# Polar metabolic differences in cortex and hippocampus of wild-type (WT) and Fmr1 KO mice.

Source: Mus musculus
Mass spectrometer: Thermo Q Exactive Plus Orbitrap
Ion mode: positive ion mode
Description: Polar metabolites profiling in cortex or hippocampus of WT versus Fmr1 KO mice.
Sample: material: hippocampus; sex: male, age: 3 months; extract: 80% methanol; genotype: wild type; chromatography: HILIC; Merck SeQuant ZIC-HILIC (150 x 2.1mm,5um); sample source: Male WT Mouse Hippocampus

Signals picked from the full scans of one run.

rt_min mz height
1.46 516.296 2.8e5
1.46 319.190 2.6e5
1.46 780.555 2.6e5
1.46 546.342 2.1e5
1.46 547.301 2.0e5
1.46 534.306 1.9e5
1.46 438.378 1.7e5
1.46 438.467 1.6e5
1.46 333.169 1.5e5
1.46 488.979 1.5e5
1.46 439.341 1.5e5
1.46 696.474 1.4e5
1.46 440.267 1.4e5
1.46 900.559 1.4e5
1.48 748.527 1.0e6
1.48 326.341 8.3e5
1.48 636.398 6.1e5
1.48 614.385 5.7e5
1.48 592.372 5.2e5
1.48 386.341 5.0e5
1.48 452.482 5.0e5
1.48 662.571 4.2e5
1.48 442.404 3.6e5
1.48 564.535 3.5e5
1.48 841.578 3.5e5
1.48 515.264 3.4e5
1.48 724.450 3.4e5
1.48 369.191 2.6e5
1.48 449.348 2.5e5
1.48 89.618 2.4e5
1.48 724.527 2.3e5
1.48 533.004 1.8e5
1.48 531.259 1.7e5
1.48 503.988 1.6e5
1.48 89.842 1.5e5
1.48 396.420 1.4e5
1.48 474.303 1.2e5
1.48 610.184 1.1e5
1.48 336.326 1.1e5
1.48 89.730 1.1e5
1.48 502.354 9.0e4
1.51 776.558 7.5e5
1.51 480.514 6.9e5
1.51 338.341 5.9e5
1.51 340.357 5.7e5
1.51 339.289 5.1e5
1.51 424.451 5.1e5
1.51 84.620 4.8e5
1.51 548.347 3.2e5
1.51 367.175 2.4e5
1.51 610.335 2.0e5
1.51 354.373 1.9e5
1.51 328.321 1.8e5
1.51 605.550 1.8e5
1.51 87.063 1.8e5
1.51 412.251 1.6e5
1.51 466.498 1.3e5
1.51 730.537 1.3e5
1.51 694.462 1.2e5
1.53 470.435 7.6e5
1.53 729.587 6.4e5
1.53 769.557 5.1e5
1.53 699.245 5.0e5
1.53 570.359 4.5e5
1.53 385.273 3.1e5
1.53 421.317 2.6e5
1.53 84.507 2.4e5
1.53 90.066 2.2e5
1.53 81.394 1.7e5
1.53 505.411 1.3e5
1.53 310.310 1.2e5
1.53 90.178 1.0e5
1.55 592.324 4.0e5
1.55 73.025 2.5e5
1.55 409.271 1.2e5
1.58 666.433 2.5e5
1.58 796.584 1.7e5
1.58 760.656 1.4e5
1.58 718.574 1.2e5
1.60 215.154 7.6e5
1.60 546.524 3.2e5
1.60 73.137 2.1e5
1.60 126.055 1.6e5
1.62 300.253 1.0e6
1.62 73.026 8.4e5
1.62 522.560 5.9e5
1.62 372.293 4.5e5
1.62 299.258 4.0e5
1.62 752.558 3.5e5
1.62 314.269 3.5e5
1.62 494.529 3.3e5
1.62 471.439 2.6e5
1.62 344.261 2.3e5
1.62 660.243 2.0e5
1.62 316.284 1.5e5
1.62 256.081 1.5e5
1.65 286.237 1.1e6
1.65 536.576 8.9e5
1.65 270.279 8.6e5
1.65 281.247 5.9e5
